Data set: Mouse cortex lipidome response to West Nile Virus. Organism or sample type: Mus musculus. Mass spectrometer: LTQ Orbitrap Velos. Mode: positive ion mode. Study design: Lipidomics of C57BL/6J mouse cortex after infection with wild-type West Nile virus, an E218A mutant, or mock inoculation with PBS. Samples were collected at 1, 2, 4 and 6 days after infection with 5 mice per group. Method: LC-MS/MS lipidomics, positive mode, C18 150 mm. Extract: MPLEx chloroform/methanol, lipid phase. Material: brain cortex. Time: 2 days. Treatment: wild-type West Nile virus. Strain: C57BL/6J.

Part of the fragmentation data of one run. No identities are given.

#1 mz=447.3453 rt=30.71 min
Peak m/z  Height
99.1015  2
141.0638  7
167.0037  4
233.0153  4
289.0890  15
307.1751  6
335.1856  11
387.2122  2
411.3296  2
429.2744  100
430.2433  9
431.0399  4

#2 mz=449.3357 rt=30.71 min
Peak m/z  Height
128.9532  20
136.1116  32
168.1389  16
180.0388  24
185.9236  7
197.0920  6
198.9805  7
206.0531  12
214.2352  6
216.2297  6
224.0632  11
235.0807  70
242.2340  7
244.7945  7
280.9547  6
292.9814  7
315.2908  7
347.2165  9
350.2413  26
425.7545  7
431.2996  100
432.2856  10
434.8127  8

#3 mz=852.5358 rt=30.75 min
Peak m/z  Height
184.0033  40
390.4643  3
460.2628  3
618.2802  3
629.1611  3
636.3678  12
649.8273  3
667.6437  41
675.3993  4
693.7609  4
699.5374  3
711.5090  19
732.5411  3
741.6711  4
754.5796  3
765.4752  9
791.5533  5
792.4707  3
793.6125  23
807.5878  4
808.4180  6
809.4769  13
814.3229  3
816.0665  5
816.7087  11
820.5291  9
834.5330  100
836.1304  5

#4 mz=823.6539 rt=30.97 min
Peak m/z  Height
183.9706  43
278.1345  7
390.3684  14
423.3266  100
436.6961  10
465.5066  7
539.4844  7
571.5010  9
612.5936  14
638.6154  29
682.6586  53
684.2850  10
699.7671  12
725.5865  17
737.7035  12
738.4537  29
741.4707  9
743.3979  8
749.8772  7
763.5758  16
764.5916  13
768.2589  7
780.5261  28
787.5863  9
791.7843  8
805.6365  36
806.5737  9
807.2124  7

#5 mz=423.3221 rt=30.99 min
Peak m/z  Height
127.0060  19
151.0939  3
167.0567  4
171.1546  3
221.1263  4
239.1322  6
251.1406  3
253.2211  5
255.0035  4
265.2684  3
267.2801  4
293.2598  3
297.3135  8
315.2282  4
333.3123  42
338.0700  4
349.2566  3
351.2632  100
363.2619  12
364.9323  8
369.3525  8
377.2938  4
378.3382  15
381.1951  4
387.2932  6
405.2783  42
406.1858  9
414.7331  5

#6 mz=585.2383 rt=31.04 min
Peak m/z  Height
195.0477  12
340.0852  9
341.3806  12
373.8782  13
380.0033  10
391.2072  9
409.1203  7
432.3691  6
449.5103  9
497.3013  5
500.0281  10
501.0841  5
511.6644  6
521.5729  99
522.5081  47
523.3983  6
527.4265  6
539.4158  42
540.3497  21
541.5736  14
554.5037  11
561.0471  6
566.9250  23
567.5563  25
568.4340  24
572.4818  11
576.6774  100
577.3459  19

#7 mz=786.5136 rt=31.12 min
Peak m/z  Height
223.7702  3
225.0531  9
341.1993  4
391.4290  3
431.4349  5
433.3375  28
520.3922  3
562.4713  16
564.1045  6
601.6178  6
614.4658  4
645.6208  31
647.2147  4
663.6418  7
671.5474  8
688.5587  7
726.2537  3
727.6798  10
728.7933  5
730.5457  4
739.3785  7
743.4556  44
745.5397  4
754.4170  6
762.0604  6
768.5437  16
769.6239  6
786.5088  100

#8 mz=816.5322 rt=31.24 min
Peak m/z  Height
184.0071  2
341.3064  3
466.2294  2
517.3982  3
631.5645  5
639.5016  10
657.7001  2
658.5751  4
675.5829  18
693.5725  3
716.4426  10
718.6149  2
729.4132  6
737.5463  6
755.6027  6
756.9783  3
762.5519  2
772.9047  2
773.5924  3
780.6033  24
798.4960  100
799.4291  8

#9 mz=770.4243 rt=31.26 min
Peak m/z  Height
205.9737  4
223.1145  12
341.3558  3
548.3530  21
629.4379  18
647.4196  9
727.4213  100
728.2292  3
753.4662  5

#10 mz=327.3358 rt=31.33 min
Peak m/z  Height
95.0853  4
98.9840  100
99.8748  3
153.0697  21
164.9195  13
174.9917  12
215.0269  5
215.0696  9
224.9776  4
229.1010  10
233.0359  29
251.0450  9
266.9843  5
303.1274  3
305.0309  4
313.0010  4

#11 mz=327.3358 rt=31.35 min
Peak m/z  Height
133.0504  4
171.1561  2
174.9578  5
177.1775  2
221.0868  4
239.1776  6
245.1741  2
250.9440  100
251.9007  5
253.2868  5
257.3000  3
267.0360  4
268.2927  3
271.1587  3
281.2391  20
282.1757  4
283.0356  2
285.1602  6
309.2282  20
310.1587  4
318.2000  3

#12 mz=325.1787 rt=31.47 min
Peak m/z  Height
125.0953  5
128.1712  5
149.1697  4
170.1658  4
171.1212  5
177.1248  6
181.1588  4
182.0562  5
184.2252  8
193.0888  7
198.1903  10
212.1909  7
213.1310  9
233.1756  4
241.1559  6
253.1675  5
255.2014  5
265.0297  7
266.1257  5
267.3130  5
268.1320  4
269.2287  8
280.2646  6
281.1898  7
289.2434  41
290.2518  49
307.2867  100
308.2499  88

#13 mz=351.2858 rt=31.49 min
Peak m/z  Height
97.0106  4
99.0270  6
100.0845  6
127.0979  3
156.1165  5
179.0698  3
191.2057  6
208.1357  7
211.0003  9
227.1282  3
231.9828  7
245.2589  10
263.2246  5
265.7856  6
268.2924  4
269.0388  9
273.0212  4
275.1249  3
281.3062  9
288.8829  7
293.2107  15
309.2438  8
319.3164  6
329.0688  13
333.2956  100
334.4120  40
335.9651  3
341.6613  3

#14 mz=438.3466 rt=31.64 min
Peak m/z  Height
260.2069  3
325.0445  2
352.9381  4
392.2764  20
393.2841  100
420.2858  14
421.3917  4

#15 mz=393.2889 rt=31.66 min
Peak m/z  Height
113.1414  32
114.1333  9
141.0982  8
149.0146  68
150.0309  59
151.0635  43
154.8881  10
165.0667  7
167.1017  13
168.0970  9
169.0991  12
193.1716  7
219.2391  9
259.1863  8
261.1794  12
263.2156  19
279.1186  23
280.1592  61
281.1077  100
305.2417  7
308.1866  10
309.1080  9
333.0745  10
349.1324  7
357.3943  10
366.9631  8
375.3278  36
376.0374  7

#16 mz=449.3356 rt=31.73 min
Peak m/z  Height
125.0547  4
137.1467  23
141.0605  4
149.9864  7
165.0001  9
177.1750  7
205.2243  11
212.1437  4
247.0919  7
256.0887  11
298.0962  3
361.1424  10
364.1956  19
366.9310  14
368.2819  6
371.1061  3
377.1834  5
389.4068  13
393.2491  6
404.1809  27
405.1042  12
417.2696  8
431.3829  100
432.3822  47
432.9991  14
440.4024  33

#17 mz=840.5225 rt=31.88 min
Peak m/z  Height
93.0696  4
95.0852  5
97.1012  3
105.0696  4
109.0641  3
109.1009  3
117.0695  3
119.0850  3
120.9662  4
121.0645  3
143.0847  3
155.0099  5
171.1167  3
184.0728  100
185.0764  4
207.9975  28
294.3153  6
310.3090  4
323.2000  4
341.3040  34
392.2907  4
557.4159  3
633.5775  4
655.5636  6
657.5072  10
663.4907  3
681.5059  9
699.5167  10

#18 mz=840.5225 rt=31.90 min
Peak m/z  Height
184.1417  2
207.9810  4
341.3300  3
633.5618  2
655.6144  9
663.4944  3
681.5906  8
699.6107  27
708.4645  2
717.5902  3
740.5028  17
742.6498  6
761.4503  3
779.6300  5
781.4670  15
796.6208  2
797.5696  8
804.5966  13
822.5454  100
823.6350  3

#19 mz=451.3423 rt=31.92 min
Peak m/z  Height
151.0297  7
166.9601  11
167.9827  5
195.1004  7
209.0995  8
211.0894  10
225.1989  6
251.2626  7
268.2305  9
281.2900  5
311.1675  5
312.1576  5
319.3150  7
366.3003  6
377.2394  6
378.3742  5
392.3527  23
393.1704  5
395.3724  7
397.4340  8
406.3213  15
407.4230  6
409.1779  6
415.3277  8
419.1924  5
424.4425  7
433.3806  100
434.4136  20

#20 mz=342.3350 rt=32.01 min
Peak m/z  Height
82.0189  6
111.0239  11
138.1022  7
158.9368  19
166.0146  16
189.0078  12
195.2393  14
201.1094  25
232.1033  8
242.0802  11
245.1378  6
266.0722  16
267.2785  26
268.1850  21
286.2011  55
299.2465  18
306.1138  23
325.3065  7
342.3381  100

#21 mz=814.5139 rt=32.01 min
Peak m/z  Height
95.0856  6
133.0641  7
155.0098  10
167.1062  5
177.0904  6
184.0729  100
199.1113  8
205.1217  5
207.9972  8
217.1216  31
231.1372  8
273.1839  6
297.1841  15
310.3094  12
315.1945  42
333.2051  13
341.3039  86
376.2478  9
389.2306  13
395.3144  29
407.2423  5
517.3863  11
631.4890  26
655.4911  24
673.5035  49
727.3842  9
755.4807  6
814.5231  8

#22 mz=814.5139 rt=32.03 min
Peak m/z  Height
184.0575  3
341.2832  8
376.2765  3
465.2909  8
474.3265  4
547.8796  4
548.5317  4
562.3521  3
591.3928  4
629.5112  10
637.5743  3
647.4930  5
655.6036  8
673.5736  62
674.5750  9
691.5580  7
716.5740  11
727.4736  67
753.4519  5
755.6267  32
756.4575  5
770.5409  6
771.5526  14
778.5835  15
782.6083  4
796.4761  100
797.3826  4
804.8350  4

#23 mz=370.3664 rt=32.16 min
Peak m/z  Height
95.0848  3
97.1013  2
106.0861  13
109.1004  2
116.9676  21
118.9833  2
159.0153  2
192.8959  2
195.0354  100
268.9496  8
309.2766  4
310.9960  6
328.0806  7
329.0059  3
370.3685  7

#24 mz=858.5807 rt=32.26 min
Peak m/z  Height
120.9658  4
124.9995  2
184.0729  100
207.9976  20
651.5331  3
673.5149  7
771.4852  2

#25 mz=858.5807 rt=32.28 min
Peak m/z  Height
183.9962  16
207.9937  7
506.4505  11
508.3324  3
524.4102  5
574.2507  5
648.4341  2
651.5548  13
660.5505  2
673.5414  78
688.4955  2
691.6106  2
700.4563  7
702.4991  12
714.6019  2
717.5480  5
718.5121  25
720.4675  4
760.5630  7
771.4905  38
799.5355  11
814.4763  3
815.5421  5
822.5829  36
826.5160  3
840.5570  100
841.4741  3

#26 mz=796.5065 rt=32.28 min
Peak m/z  Height
184.0727  100
185.0761  4
266.2832  5
313.2713  2
341.3049  3
344.1591  2
364.2586  4
613.4784  21
655.4921  5
796.5109  11

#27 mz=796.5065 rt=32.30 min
Peak m/z  Height
183.9695  27
185.0411  12
334.1254  5
460.1798  6
480.2641  8
486.4735  4
497.3365  4
511.2109  6
512.2838  5
513.2380  5
532.4523  4
596.2156  4
613.4547  4
629.4443  5
637.2214  4
655.5055  48
665.3438  4
673.5123  5
698.6409  17
708.4427  4
735.4128  11
737.4706  49
752.5413  11
753.4816  22
760.5582  8
764.6589  11
778.4788  100
786.9717  5

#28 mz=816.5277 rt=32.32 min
Peak m/z  Height
155.0099  2
184.0728  100
185.0763  3
217.1208  3
218.1243  2
219.1377  8
299.1999  3
310.3108  3
315.1937  3
316.1964  2
317.2112  3
341.3040  22
342.3060  3
343.3073  3
391.2477  2
395.3158  2
465.2389  3
466.2376  3
517.3901  3
633.5056  15
639.4958  3
657.5038  9
675.5244  4
757.4997  7

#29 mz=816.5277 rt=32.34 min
Peak m/z  Height
183.9347  12
482.4789  3
513.4364  3
548.2644  3
550.3918  2
631.5946  6
636.5443  9
639.4908  5
642.4330  4
656.5831  3
657.5786  9
675.5449  46
676.4929  8
677.6329  2
716.6583  2
718.6167  5
719.8551  2
729.4036  17
737.4923  11
755.5460  8
756.9275  5
757.5404  51
758.5118  3
773.3689  23
780.6237  19
798.5876  100
799.5432  6
816.5386  80

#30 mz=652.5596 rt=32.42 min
Peak m/z  Height
185.0422  18
191.0916  19
240.9924  45
341.3187  35
345.2915  35
368.2630  48
369.2138  86
384.2571  100
464.2565  24
466.1643  26
467.4033  25
494.0294  19
511.5194  26
534.1897  29
559.7005  30
567.4744  18
571.1490  38
574.5673  22
589.4935  32
592.5751  37
594.4670  65
597.3348  35
609.3896  25
616.3710  23
624.7410  28
625.9724  20
634.6076  78
635.4969  46
